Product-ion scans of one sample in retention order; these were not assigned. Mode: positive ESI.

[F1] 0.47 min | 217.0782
tall (above 30% of base peak) at m/z 87.988, 132.102, 169.199, 172.048, 173.128, 198.122, 215.021, 215.135.
medium (5-30%) at m/z 215.255.

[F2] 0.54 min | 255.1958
tall (above 30% of base peak) at m/z 84.064, 112.029, 115.078, 117.014, 120.083, 139.997, 157.128, 164.987, 165.036, 165.097, 166.086, 168.033, 174.990, 203.913, 212.896, 217.128, 219.203, 235.099, 236.948, 239.148, 253.125.
medium (5-30%) at m/z 99.022, 120.107, 163.000, 163.152, 202.140, 216.934, 227.988, 238.031, 239.246, 253.090.

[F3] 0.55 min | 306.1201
tall (above 30% of base peak) at m/z 130.052, 132.103, 147.076, 160.129, 170.101, 175.076, 175.113, 176.065, 232.995, 244.994, 248.987, 258.057, 260.165, 268.066, 281.192, 287.174, 288.167, 291.028, 292.068.
medium (5-30%) at m/z 136.878, 187.005, 215.095, 219.144.

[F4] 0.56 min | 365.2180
tall (above 30% of base peak) at m/z 84.986, 94.944, 142.119, 160.137, 203.084, 204.089, 210.978, 215.141, 218.176, 223.110, 236.997, 242.058, 305.029, 345.061.
medium (5-30%) at m/z 147.078, 159.997, 187.040, 219.805, 221.161, 270.931, 275.019, 349.244, 363.077, 363.198.

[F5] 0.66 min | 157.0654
tall (above 30% of base peak) at m/z 111.079, 115.059, 116.978, 138.115, 141.044.

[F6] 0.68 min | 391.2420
tall (above 30% of base peak) at m/z 113.135, 131.007, 149.024, 161.014, 188.060, 189.082, 207.062, 231.963, 254.088, 269.996, 276.089, 279.153, 285.188, 311.237, 333.172, 347.153, 371.253.
medium (5-30%) at m/z 183.128, 227.079, 261.154, 269.104, 335.283, 365.999, 389.256.

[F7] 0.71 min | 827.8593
tall (above 30% of base peak) at m/z 825.958.
medium (5-30%) at m/z 159.075, 366.982, 422.177, 492.096, 615.796, 621.151, 636.005, 640.722, 644.021, 645.426, 656.955, 669.425, 675.049, 680.822, 704.502, 706.485, 709.583, 709.721, 718.854, 732.832, 747.931, 769.524, 777.517, 788.773, 805.642, 814.053, 826.331.
short (below 5%) at m/z 468.573.

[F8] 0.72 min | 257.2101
tall (above 30% of base peak) at m/z 129.094, 132.105, 139.115, 145.129, 198.083, 199.090, 216.961, 219.029, 219.203, 221.167, 224.003, 232.075, 237.034, 237.230, 238.993, 239.150, 240.139, 255.260.

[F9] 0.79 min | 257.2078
tall (above 30% of base peak) at m/z 98.115, 101.995, 105.091, 112.033, 120.998, 135.119, 139.113, 149.185, 169.015, 196.091, 197.082, 199.110, 210.126, 219.018, 219.215, 223.095, 237.221, 239.142, 239.240, 240.161, 255.117, 255.235.
medium (5-30%) at m/z 80.062, 102.047, 191.145, 215.203, 216.879.

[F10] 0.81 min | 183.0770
tall (above 30% of base peak) at m/z 95.087, 97.971, 118.871, 119.053, 121.027, 121.051, 123.045, 123.096, 123.118, 126.970, 128.992, 136.075, 137.066, 141.089, 141.961, 143.959, 149.054, 159.966, 159.987, 162.997, 165.054, 165.092, 165.138, 167.103, 168.961, 181.079.
medium (5-30%) at m/z 129.026, 131.879, 146.994.

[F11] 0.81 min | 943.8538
tall (above 30% of base peak) at m/z 251.093, 295.897, 442.009, 532.771, 627.816, 641.978, 653.832, 697.736, 705.761, 715.933, 743.018, 864.721, 897.901.
medium (5-30%) at m/z 526.313, 677.829, 727.315.

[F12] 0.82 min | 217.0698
tall (above 30% of base peak) at m/z 113.068, 130.004, 155.039, 159.105, 174.114, 177.031, 178.009, 192.996, 197.152, 199.132, 215.019.
medium (5-30%) at m/z 154.814.

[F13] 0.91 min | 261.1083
tall (above 30% of base peak) at m/z 125.098, 130.050, 132.103, 166.117, 166.150, 186.113, 199.116, 218.071, 228.112, 244.113.
medium (5-30%) at m/z 97.069, 99.084, 111.012, 128.967, 131.007, 134.038, 143.113, 170.125, 176.161, 182.095, 183.104, 184.923, 197.046, 198.114, 202.211, 203.070, 213.088, 242.954, 243.035, 243.234, 246.066, 259.107.
short (below 5%) at m/z 203.004.

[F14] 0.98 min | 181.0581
tall (above 30% of base peak) at m/z 97.969, 139.078, 141.965, 155.074, 159.975, 179.102.

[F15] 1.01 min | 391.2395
tall (above 30% of base peak) at m/z 91.870, 149.025, 261.927, 273.029, 329.239, 331.246, 331.297, 389.264.
medium (5-30%) at m/z 143.092, 152.975, 164.924, 311.223, 345.002, 353.104, 364.030, 372.324, 372.854.

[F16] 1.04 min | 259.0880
tall (above 30% of base peak) at m/z 106.030, 132.105, 142.942, 143.106, 174.990, 181.998, 182.875, 198.114, 208.244, 225.145, 241.087, 243.240, 245.739, 257.105, 257.185, 257.210, 257.249.

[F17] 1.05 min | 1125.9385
tall (above 30% of base peak) at m/z 188.072, 189.074, 205.099, 206.094, 209.085, 234.044, 342.939, 745.098, 922.011.
medium (5-30%) at m/z 104.942, 146.061, 147.064, 159.093, 170.052, 190.090, 434.925, 438.260, 474.954, 487.889, 570.902, 598.037, 677.943, 703.885, 726.773, 852.445, 852.538, 918.691, 921.954, 922.961, 943.694, 944.003.
short (below 5%) at m/z 268.878, 752.245, 986.608.

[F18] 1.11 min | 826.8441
tall (above 30% of base peak) at m/z 199.074, 373.231, 423.721, 455.985, 488.958, 514.392, 527.076, 550.221, 659.304, 670.997, 679.728, 695.945, 751.959, 753.051, 774.851, 810.073.
medium (5-30%) at m/z 195.799, 481.352, 608.622, 734.213, 739.053.

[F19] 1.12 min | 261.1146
tall (above 30% of base peak) at m/z 132.105, 169.018, 202.058, 243.150.
medium (5-30%) at m/z 116.952, 119.053, 130.052, 130.072, 133.107, 181.057, 181.929, 187.002, 188.060, 189.783, 189.824, 195.137, 198.115, 201.250, 202.140, 221.031, 223.045, 238.124, 243.243, 244.120, 244.169, 245.116, 246.091, 258.837, 259.129.

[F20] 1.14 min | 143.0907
tall (above 30% of base peak) at m/z 105.073, 107.086, 115.057, 125.098, 141.092.

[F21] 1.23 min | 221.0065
tall (above 30% of base peak) at m/z 111.047, 158.085, 191.057, 198.998, 199.071, 204.029, 219.097.

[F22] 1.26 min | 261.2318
tall (above 30% of base peak) at m/z 84.891, 121.031, 130.050, 131.005, 132.107, 142.997, 143.104, 151.124, 198.111, 203.068, 215.112, 219.030, 223.042, 245.932.
medium (5-30%) at m/z 244.110.

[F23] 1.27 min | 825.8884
tall (above 30% of base peak) at m/z 166.050, 395.687, 498.586, 520.105, 587.702, 615.787, 642.917, 643.922, 653.986, 681.587, 718.861, 754.555, 758.737, 774.104, 784.533, 794.128, 822.026, 825.891.
medium (5-30%) at m/z 257.715, 427.079.

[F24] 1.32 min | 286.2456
tall (above 30% of base peak) at m/z 139.040, 172.966, 184.848, 212.003, 224.248, 228.885, 229.029, 229.120, 243.236, 244.243.

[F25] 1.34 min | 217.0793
tall (above 30% of base peak) at m/z 99.044, 113.967, 178.041, 199.138, 201.089, 215.016, 215.113.

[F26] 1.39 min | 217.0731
tall (above 30% of base peak) at m/z 86.039, 140.870, 170.956, 193.852, 194.906, 199.140, 200.954, 211.048, 214.917, 215.016, 215.077.
medium (5-30%) at m/z 108.042.

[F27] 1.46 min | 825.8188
tall (above 30% of base peak) at m/z 277.935, 383.093, 403.141, 581.951, 583.883, 614.120, 623.561, 647.169, 676.920, 685.074, 697.092, 730.816, 737.519, 765.893, 797.177, 825.813.

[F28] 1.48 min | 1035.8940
tall (above 30% of base peak) at m/z 223.057, 268.142, 458.186, 526.501, 527.004, 544.588, 551.222, 682.903, 776.743, 789.944, 828.549, 828.721, 881.200, 898.429, 921.975, 930.749, 944.000, 987.837.
medium (5-30%) at m/z 449.545, 527.511, 804.758, 898.900, 944.088, 944.987, 973.005, 1031.662.

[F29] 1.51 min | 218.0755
tall (above 30% of base peak) at m/z 97.067, 100.867, 125.990, 128.990, 138.991, 158.088, 159.100, 175.001, 177.999, 178.932, 197.110, 202.993.
medium (5-30%) at m/z 135.156, 172.069, 209.202.

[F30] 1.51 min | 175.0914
tall (above 30% of base peak) at m/z 115.038, 138.040, 155.027, 158.003, 158.115, 173.081.
medium (5-30%) at m/z 128.954, 132.953, 133.093, 139.071, 141.092, 143.840, 158.088, 158.962, 167.029.

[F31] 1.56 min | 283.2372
tall (above 30% of base peak) at m/z 95.091, 103.061, 111.119, 129.051, 132.960, 149.021, 153.123, 181.157, 189.992, 191.000, 191.028, 194.787, 201.194, 209.006, 215.014, 219.130, 221.014, 239.043, 243.232, 244.228, 265.116, 281.133.
medium (5-30%) at m/z 227.025.

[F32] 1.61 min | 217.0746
tall (above 30% of base peak) at m/z 109.101, 154.085, 176.127, 183.093, 185.116, 198.961, 199.136, 202.112, 212.830, 215.212.

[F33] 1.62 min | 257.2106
tall (above 30% of base peak) at m/z 100.993, 103.077, 105.936, 111.079, 115.074, 117.094, 123.123, 129.094, 136.120, 153.125, 156.140, 165.034, 167.145, 177.124, 181.052, 186.013, 195.067, 195.911, 196.128, 196.184, 200.095, 201.186, 203.121, 217.026, 219.209, 223.102, 224.042, 234.118, 237.225, 255.124.
medium (5-30%) at m/z 143.113, 193.204, 199.203, 213.915, 241.165, 255.185.

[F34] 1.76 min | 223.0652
tall (above 30% of base peak) at m/z 109.103, 120.098, 131.012, 135.049, 138.918, 141.962, 143.964, 146.028, 149.093, 153.004, 158.995, 159.968, 173.986, 177.010, 181.087, 181.224, 182.962, 182.988, 183.131, 187.060, 190.145, 191.110, 195.045, 195.148, 200.988, 203.022, 203.118, 207.046, 207.986, 209.968, 220.922, 221.085, 221.114, 221.194, 221.226, 223.063.

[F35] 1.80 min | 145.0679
tall (above 30% of base peak) at m/z 109.068, 110.978, 121.069, 124.971, 128.951, 129.117, 137.051, 138.121.
medium (5-30%) at m/z 122.054.

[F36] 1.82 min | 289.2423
tall (above 30% of base peak) at m/z 123.050, 127.116, 139.044, 139.078, 144.103, 150.971, 151.034, 165.047, 169.073, 179.079, 188.079, 200.086, 227.151, 236.879, 242.084, 242.174, 270.733, 271.237, 287.108, 287.212, 287.290.
medium (5-30%) at m/z 169.049, 263.166.

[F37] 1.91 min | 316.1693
tall (above 30% of base peak) at m/z 94.992, 98.040, 119.019, 121.031, 123.116, 149.055, 158.078, 159.059, 176.053, 177.140, 188.063, 189.200, 201.030, 201.991, 216.125, 217.123, 229.024, 231.958, 249.067, 253.148, 263.092, 295.183, 300.207.
medium (5-30%) at m/z 139.139, 227.184.

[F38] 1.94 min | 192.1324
tall (above 30% of base peak) at m/z 98.971, 121.977, 135.119, 149.962, 149.979, 151.059, 167.980, 175.132, 178.972, 190.104.
medium (5-30%) at m/z 109.097.

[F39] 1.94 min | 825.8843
tall (above 30% of base peak) at m/z 325.987, 445.902, 448.175, 497.898, 504.904, 523.247, 544.891, 548.982, 568.059, 596.055, 655.973, 682.077, 694.950, 711.071, 725.194, 790.795, 821.997, 822.157, 823.053, 824.143.
medium (5-30%) at m/z 399.979, 587.322, 621.431, 745.089, 817.820.

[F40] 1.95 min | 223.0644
tall (above 30% of base peak) at m/z 81.030, 114.133, 114.961, 130.091, 131.004, 137.979, 141.960, 145.092, 151.059, 151.997, 153.971, 159.068, 161.113, 163.048, 175.074, 176.936, 176.954, 178.887, 180.119, 182.980, 184.981, 188.074, 189.140, 201.985, 207.043, 207.097, 209.099, 219.862, 221.079.
medium (5-30%) at m/z 74.910.

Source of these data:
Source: Homo sapiens
Acquired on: maXis
Material: skin swab
Extract: ethanol-water (1:1)
Method: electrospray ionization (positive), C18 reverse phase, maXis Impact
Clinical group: healthy
Title: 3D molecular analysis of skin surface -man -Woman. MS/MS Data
